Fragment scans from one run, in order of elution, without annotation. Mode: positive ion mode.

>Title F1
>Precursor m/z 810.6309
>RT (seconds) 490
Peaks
* [630.6158,100]
* [648.6261,50]
* [264.2686,40]
* [632.6316,29]
* [618.6169,23]
* [252.2687,11]
* [384.3833,9]
* [792.6679,7]
* [282.2797,7]
* [808.0898,5]
* [366.3724,4]

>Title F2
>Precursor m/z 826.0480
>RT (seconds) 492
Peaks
* [807.6851,100]
* [645.6368,34]
* [262.2525,12]
* [627.6246,10]
* [263.2563,8]
* [644.6304,5]
* [685.6149,4]

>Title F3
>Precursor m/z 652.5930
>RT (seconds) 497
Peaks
* [634.6380,100]
* [265.2719,23]
* [617.5484,21]
* [264.2677,18]
* [616.6302,10]
* [652.5833,9]
* [266.2758,8]
* [339.2928,4]
* [283.2823,4]
* [353.3045,3]

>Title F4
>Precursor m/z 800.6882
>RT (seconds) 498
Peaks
* [638.6432,100]
* [659.5970,100]
* [184.0739,73]
* [620.6321,61]
* [782.6581,28]
* [794.6873,13]
* [467.3726,8]
* [614.6223,6]
* [632.6335,5]
* [685.5939,5]
* [264.2683,5]
* [685.6216,4]
* [616.6409,4]
* [602.5895,4]
* [590.5862,3]
* [284.2935,3]
* [798.0733,3]

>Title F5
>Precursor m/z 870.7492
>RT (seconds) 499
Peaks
* [794.6867,100]
* [632.6339,42]
* [184.0743,36]
* [812.6963,27]
* [264.2697,13]
* [614.6224,11]
* [59.0643,9]
* [185.0773,8]
* [650.6439,6]
* [867.9534,6]

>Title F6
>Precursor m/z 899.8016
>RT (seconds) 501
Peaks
* [899.7970,100]
* [794.6826,58]
* [812.6954,24]
* [632.6324,19]
* [841.7113,18]
* [264.2668,5]
* [184.0727,4]
* [714.6495,4]
* [88.1139,3]
* [614.6204,3]
* [650.6458,3]
* [816.6390,3]

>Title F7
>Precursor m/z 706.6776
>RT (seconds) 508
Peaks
* [601.5152,100]
* [407.3148,89]
* [409.3303,78]
* [689.5726,12]
* [573.4862,9]
* [184.0730,8]
* [263.2372,7]
* [435.3428,4]

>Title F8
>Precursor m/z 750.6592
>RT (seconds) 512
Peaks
* [750.6684,100]
* [88.1124,19]
* [387.2826,16]
* [609.5182,14]
* [361.2803,13]
* [364.2675,12]
* [707.5070,12]
* [184.0768,8]
* [310.3206,8]
* [707.4868,6]
* [390.2774,6]
* [635.5526,6]
* [631.5630,6]
* [547.4635,5]
* [88.1225,4]
* [523.4703,3]
* [185.0710,3]
* [733.5635,2]
* [186.0843,1]

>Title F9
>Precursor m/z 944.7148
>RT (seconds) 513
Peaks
* [944.7033,100]
* [844.6785,13]
* [845.6794,12]
* [184.0734,8]
* [884.6310,2]
* [857.6813,1]
* [871.7075,1]
* [857.7121,1]

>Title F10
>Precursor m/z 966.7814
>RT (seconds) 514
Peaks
* [966.7949,100]
* [282.2840,31]
* [308.2949,28]
* [280.2636,19]
* [587.5408,11]
* [561.5198,10]
* [589.5622,10]
* [698.5130,8]
* [726.5428,8]
* [884.6252,6]
* [907.6056,4]
* [906.6345,4]
* [305.0091,2]
* [783.6006,2]
* [589.5381,2]
* [598.3039,2]
* [587.5102,2]
* [184.0732,2]
* [892.6726,2]
* [879.6730,2]
* [868.6646,2]
* [700.5293,1]
* [825.5777,1]
* [310.2958,1]
* [307.3053,1]
* [279.2621,1]
* [504.3591,1]
* [589.5156,1]

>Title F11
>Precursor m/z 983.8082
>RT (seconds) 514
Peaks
* [966.7886,100]
* [282.2802,39]
* [280.2658,31]
* [308.2944,26]
* [587.5423,23]
* [870.6946,23]
* [896.7026,23]
* [561.5195,20]
* [589.5504,14]
* [845.6815,13]
* [896.7389,9]
* [700.5183,8]
* [726.5371,7]
* [589.5790,6]
* [617.2867,6]
* [923.5823,6]
* [698.4982,5]
* [687.6157,4]
* [923.6081,4]
* [698.5350,4]
* [966.5745,3]
* [308.3157,3]

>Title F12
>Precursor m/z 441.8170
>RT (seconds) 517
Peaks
* [321.2109,100]
* [441.8148,35]
* [379.2881,16]
* [293.1787,12]

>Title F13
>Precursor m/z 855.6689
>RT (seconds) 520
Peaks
* [844.6748,100]
* [855.6668,65]
* [714.6445,19]
* [184.0733,16]
* [807.5839,14]
* [683.5918,10]
* [845.6777,9]
* [661.6113,3]

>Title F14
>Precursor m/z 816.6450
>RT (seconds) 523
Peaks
* [675.6276,100]
* [184.0741,31]

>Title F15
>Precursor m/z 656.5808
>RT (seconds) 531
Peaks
* [656.5774,100]
* [383.3147,81]
* [551.4994,35]
* [355.2838,14]
* [579.5322,8]
* [439.3781,6]

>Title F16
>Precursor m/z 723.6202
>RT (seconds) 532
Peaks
* [723.6278,100]
* [59.0637,18]
* [424.3550,13]
* [706.5065,8]
* [604.5389,7]
* [663.4622,6]
* [603.5361,5]
* [551.3370,4]
* [604.5210,4]
* [423.3486,3]
* [663.4489,3]
* [426.3685,2]
* [409.3361,2]
* [663.5155,2]
* [603.5076,2]
* [422.3363,2]
* [706.4805,2]
* [122.1051,1]
* [495.2729,1]
* [435.3506,1]
* [425.3634,1]
* [409.3155,1]

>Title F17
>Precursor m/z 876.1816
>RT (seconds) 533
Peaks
* [690.6479,100]
* [870.6899,83]
* [858.6930,67]
* [859.6954,61]
* [691.6412,52]
* [184.0732,51]
* [871.6914,42]
* [876.1893,42]
* [689.6404,24]
* [833.6141,20]
* [817.6453,18]
* [818.6596,14]
* [822.6149,12]
* [872.6973,12]
* [185.0757,10]
* [821.5958,10]
* [841.7350,10]
* [186.0772,9]
* [830.6818,7]
* [676.6115,7]
* [830.6636,6]
* [788.6096,6]
* [789.6041,5]
* [840.7078,5]
* [834.6270,5]
* [831.6687,5]
* [866.6811,4]
* [841.7040,4]

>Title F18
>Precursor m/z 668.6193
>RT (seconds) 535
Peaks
* [633.5756,100]
* [668.6121,31]
* [339.2890,18]
* [369.3333,15]
* [397.3649,14]
* [311.2593,9]
* [651.6007,5]

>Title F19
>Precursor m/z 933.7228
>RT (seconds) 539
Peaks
* [875.7167,100]
* [933.7345,99]
* [846.6906,27]
* [874.7112,18]
* [184.0735,10]
* [895.7017,4]
* [894.6915,3]
* [859.6983,3]

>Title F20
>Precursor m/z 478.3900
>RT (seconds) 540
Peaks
* [88.1138,100]
* [478.3899,61]
* [448.3405,7]
* [321.2016,4]
* [305.2634,4]
* [448.8173,4]
* [395.2047,4]
* [322.2104,3]

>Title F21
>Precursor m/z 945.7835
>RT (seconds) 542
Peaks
* [858.6896,100]
* [872.7074,36]
* [844.6818,14]
* [945.7866,13]
* [184.0725,12]

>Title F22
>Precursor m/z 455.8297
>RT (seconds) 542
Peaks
* [321.2106,100]
* [455.8309,27]
* [407.3192,21]
* [163.0192,3]

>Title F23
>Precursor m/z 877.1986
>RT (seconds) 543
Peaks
* [873.7102,100]
* [184.0724,91]
* [859.6953,41]
* [877.1926,35]
* [186.0775,34]
* [858.6913,31]
* [185.0778,28]
* [872.6960,25]
* [874.7161,17]
* [872.7228,14]
* [691.6542,11]
* [711.6213,7]
* [835.6276,7]
* [187.0829,7]
* [841.7280,6]
* [690.6390,6]
* [873.9274,6]
* [125.0022,5]
* [836.5982,5]
* [822.5855,5]
* [590.4512,4]
* [608.4572,4]
* [697.6191,4]

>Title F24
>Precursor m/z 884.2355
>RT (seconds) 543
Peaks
* [872.7073,100]
* [873.7095,94]
* [184.0740,25]
* [835.6140,14]
* [836.6188,11]
* [711.6252,8]
* [874.7108,7]
* [712.6250,6]
* [504.3454,3]

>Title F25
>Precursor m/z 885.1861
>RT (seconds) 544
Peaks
* [873.7087,100]
* [874.7122,97]
* [885.1926,88]
* [184.0739,63]
* [872.7068,47]
* [875.7155,31]
* [837.6169,12]
* [504.3439,9]
* [836.6259,9]
* [712.6255,8]
* [835.6185,7]
* [505.3506,7]
* [713.6372,6]
* [690.6395,4]
* [185.0774,4]
* [711.6322,4]
* [836.5910,3]

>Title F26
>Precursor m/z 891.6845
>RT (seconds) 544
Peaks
* [891.6799,100]
* [856.7418,25]
* [590.4541,9]
* [504.3423,9]
* [874.7498,8]
* [576.5048,8]
* [602.5227,7]
* [574.4907,6]
* [872.7050,4]
* [575.5025,4]
* [707.4980,4]
* [689.6435,3]
* [601.5155,3]
* [573.4850,3]
* [600.5029,3]
* [824.5500,2]
* [618.5170,2]
* [851.5823,2]
* [838.7321,2]
* [873.7034,2]
* [599.5023,1]
* [750.5551,1]
* [617.5087,1]
* [591.4616,1]
* [604.5402,1]
* [578.5159,1]
* [666.2881,1]
* [888.8295,1]

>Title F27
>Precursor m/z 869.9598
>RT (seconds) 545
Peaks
* [866.6555,100]
* [844.6767,88]
* [184.0733,88]
* [613.4805,29]
* [867.6602,25]
* [845.6786,19]
* [589.4802,16]
* [810.5985,15]
* [851.7525,14]
* [807.5834,13]
* [835.6110,11]
* [587.4669,11]
* [575.5047,11]
* [686.6152,9]
* [689.6937,8]
* [615.4905,7]
* [848.6894,5]
* [711.6249,5]

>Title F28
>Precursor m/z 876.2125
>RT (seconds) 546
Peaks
* [184.0735,100]
* [185.0767,34]
* [186.0781,21]
* [872.7072,19]
* [873.7114,17]
* [876.2100,12]
* [690.6453,8]
* [872.9151,4]
* [124.9999,4]

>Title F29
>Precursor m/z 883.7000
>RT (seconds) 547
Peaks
* [872.7076,100]
* [883.6970,23]
* [835.6155,14]
* [873.7118,13]
* [184.0734,12]
* [711.6232,8]

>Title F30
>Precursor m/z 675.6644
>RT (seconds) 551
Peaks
* [640.6273,100]
* [360.3529,26]
* [675.6652,10]

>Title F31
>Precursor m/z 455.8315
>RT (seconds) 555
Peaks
* [321.2095,100]
* [455.8365,28]
* [407.3197,22]

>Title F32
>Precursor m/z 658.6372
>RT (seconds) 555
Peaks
* [640.6271,100]
* [658.6445,29]
* [360.3529,17]

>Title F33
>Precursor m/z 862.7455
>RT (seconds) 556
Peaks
* [862.7403,100]
* [589.4823,46]
* [845.7160,18]
* [575.5015,16]
* [591.4973,14]
* [563.4647,12]
* [565.4760,11]
* [549.4846,10]
* [577.5159,9]
* [551.4993,5]
* [617.5133,4]
* [597.4874,4]
* [603.5291,2]
* [547.4716,2]
* [184.0747,1]
* [567.4344,1]

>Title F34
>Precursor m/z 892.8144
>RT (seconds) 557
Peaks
* [857.7546,100]
* [577.5178,57]
* [575.5024,54]
* [875.7665,38]
* [601.5171,35]
* [603.5320,27]
* [619.5267,26]
* [593.5112,15]
* [339.2892,7]
* [833.6001,6]
* [313.2746,6]
* [839.7441,5]
* [574.4911,4]
* [709.6072,4]
* [579.5230,4]
* [578.5220,4]
* [602.5196,4]
* [600.5080,4]
* [504.3461,3]
* [576.5055,3]
* [605.5401,3]
* [590.4551,3]

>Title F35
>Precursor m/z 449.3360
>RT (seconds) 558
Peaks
* [449.3418,100]
* [59.0641,54]
* [321.2124,7]
* [368.3465,6]
* [366.1832,4]
* [431.2914,3]

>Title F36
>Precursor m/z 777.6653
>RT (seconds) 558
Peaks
* [777.6624,100]
* [662.6116,83]
* [604.5306,10]
* [606.5389,8]
* [479.4052,7]
* [385.2732,7]
* [505.4210,6]
* [184.0723,6]
* [601.5172,5]
* [602.5361,5]
* [519.4565,5]
* [760.5865,5]
* [59.0646,4]
* [478.3834,4]
* [386.2808,4]
* [592.5356,4]
* [480.4171,4]
* [605.5189,3]
* [592.5717,3]
* [573.4910,3]
* [392.3002,3]
* [636.5396,3]
* [717.5689,3]

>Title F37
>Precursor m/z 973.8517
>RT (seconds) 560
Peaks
* [872.7071,100]
* [184.0726,6]
* [873.7153,4]

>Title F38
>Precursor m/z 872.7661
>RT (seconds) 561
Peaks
* [184.0736,100]
* [869.9239,24]
* [125.0007,10]
* [608.4634,8]
* [184.9630,5]
* [86.0987,4]
* [504.3440,3]
* [687.6268,3]
* [185.1686,3]
* [184.8573,3]

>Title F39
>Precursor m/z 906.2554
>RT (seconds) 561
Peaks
* [906.2545,100]
* [429.0876,13]
* [355.0700,10]
* [341.0193,5]
* [870.7550,4]
* [281.0515,4]
* [221.0843,3]
* [870.7873,2]
* [872.7126,2]
* [588.5007,2]
* [889.6932,2]
* [894.6921,1]
* [871.7433,1]
* [847.6953,1]
* [503.1105,1]
* [295.1065,1]
* [889.2191,1]
* [592.5182,1]
* [871.7964,1]
* [207.0285,1]
* [723.6171,1]
* [590.4427,1]
* [578.5190,1]
* [587.5026,1]
* [632.5010,1]
* [604.5467,1]
* [266.9992,1]
* [400.9795,1]

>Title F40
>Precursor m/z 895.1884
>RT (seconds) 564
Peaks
* [835.6168,100]
* [711.6240,81]
* [836.6185,54]
* [859.7632,28]
* [712.6291,27]
* [689.6417,24]
* [577.5132,22]
* [895.1924,22]
* [603.5270,17]
* [576.5057,11]
* [877.7719,11]
* [146.9822,10]
* [602.5231,9]
* [579.5283,9]
* [690.6468,9]
* [605.5398,9]
* [578.5184,8]
* [604.5367,7]
* [575.5005,4]
* [184.0741,3]

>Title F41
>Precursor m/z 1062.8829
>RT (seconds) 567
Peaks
* [1044.8768,100]
* [1062.8807,80]
* [618.5804,13]
* [620.5970,7]
* [600.5737,6]
* [427.3056,5]
* [638.6107,3]
* [636.5914,3]
* [602.5887,3]

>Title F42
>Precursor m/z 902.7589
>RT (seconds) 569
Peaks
* [902.7562,100]
* [844.6771,43]
* [603.5205,17]
* [885.7502,10]
* [605.5167,5]
* [601.5172,5]
* [184.0736,5]
* [717.6723,4]
* [615.4999,4]
* [589.5179,3]
* [629.5157,3]
* [617.5158,3]
* [602.5182,2]
* [604.5383,2]
* [895.6945,2]
* [894.6856,2]
* [575.5002,2]
* [884.7767,2]
* [597.4836,2]

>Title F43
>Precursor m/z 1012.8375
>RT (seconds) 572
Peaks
* [1012.8367,100]
* [427.3038,22]
* [313.2709,11]
* [551.5031,10]
* [612.5912,9]
* [594.5802,5]
* [429.3182,4]
* [577.5162,4]
* [401.2930,3]
* [409.2942,3]
* [391.2840,3]
* [925.7422,3]
* [994.8579,2]
* [265.2521,2]
* [339.2885,2]
* [549.4830,2]
* [569.5090,2]
* [373.2780,2]
* [640.6200,2]
* [872.6957,1]
* [977.8206,1]
* [977.8512,1]
* [622.6049,1]
* [640.6443,1]
* [739.5682,1]
* [311.2614,1]
* [239.2377,1]
* [995.8513,1]

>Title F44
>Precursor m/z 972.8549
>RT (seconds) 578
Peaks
* [972.8511,100]
* [871.6927,10]
* [873.7047,6]
* [937.8130,5]
* [872.7066,4]
* [923.7546,3]
* [885.7043,2]
* [184.0727,2]
* [601.5214,2]
* [100.1130,2]
* [870.6838,2]
* [789.6853,1]
* [657.5717,1]
* [955.8281,1]
* [913.6584,1]
* [599.4919,1]
* [537.5187,1]
* [555.5588,1]
* [510.4792,1]
* [847.5372,1]
* [313.2769,1]
* [877.5898,1]
* [912.6083,1]
* [886.7496,1]
* [337.2755,1]
* [913.6194,1]
* [889.7347,1]
* [789.6606,1]

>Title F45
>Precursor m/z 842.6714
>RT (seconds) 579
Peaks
* [545.4556,100]
* [571.4712,95]
* [547.4714,81]
* [825.6948,73]
* [597.4870,51]
* [599.5021,42]
* [573.4866,37]
* [575.5010,13]
* [601.5175,12]
* [807.6848,11]
* [543.4402,10]
* [577.5089,9]
* [569.4536,9]
* [576.5046,8]
* [261.2216,8]
* [184.0743,6]
* [840.0296,4]
* [337.2747,4]
* [263.2381,4]
* [317.2470,3]
* [549.4865,3]

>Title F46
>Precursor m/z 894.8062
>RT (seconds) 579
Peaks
* [597.4837,100]
* [877.7205,90]
* [599.4974,83]
* [598.4907,41]
* [835.6180,38]
* [577.5186,37]
* [596.4753,36]
* [711.6241,24]
* [601.5083,22]
* [605.5474,19]
* [600.5057,18]
* [603.5329,18]
* [575.5003,18]
* [859.7605,16]
* [595.4700,15]
* [579.5299,11]
* [621.5308,7]
* [689.6434,6]
* [261.2216,5]
* [891.8737,5]
* [337.2736,4]
* [620.5305,4]
* [578.5213,3]
* [263.2349,3]

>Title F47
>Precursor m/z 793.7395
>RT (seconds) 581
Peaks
* [576.5053,100]
* [522.4577,76]
* [548.4742,75]
* [520.4432,70]
* [496.4441,58]
* [494.4275,41]
* [521.4542,40]
* [519.4396,38]
* [575.5020,36]
* [495.4408,36]
* [547.4711,34]
* [493.4217,28]
* [604.5394,15]
* [578.5169,14]
* [550.4871,12]
* [776.6770,11]
* [577.5120,9]
* [606.5402,5]
* [549.4880,5]
* [603.5288,4]
* [518.4243,4]
* [605.5440,3]
* [263.2356,3]

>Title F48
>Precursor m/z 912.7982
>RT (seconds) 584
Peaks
* [912.7936,100]
* [88.1144,25]
* [601.5178,15]
* [895.7331,12]
* [599.5053,2]
* [184.0740,1]
* [615.4963,1]
* [613.4785,1]

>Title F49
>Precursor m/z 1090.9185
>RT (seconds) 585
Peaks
* [1072.9081,100]
* [1090.9116,77]
* [628.6008,13]
* [646.6113,12]

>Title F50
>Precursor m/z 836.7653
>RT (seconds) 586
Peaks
* [836.7584,100]
* [577.5181,86]
* [88.1142,30]
* [605.5455,9]
* [549.4864,4]
* [563.4656,3]

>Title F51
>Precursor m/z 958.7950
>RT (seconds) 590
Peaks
* [900.7399,100]
* [958.7956,59]
* [871.6976,17]
* [184.0726,7]
* [659.5612,3]
* [601.5197,3]

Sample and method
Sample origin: Mus musculus
This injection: health: diabetic; genotype: db/db; material: sciatic nerve; enos background: +/+
Study: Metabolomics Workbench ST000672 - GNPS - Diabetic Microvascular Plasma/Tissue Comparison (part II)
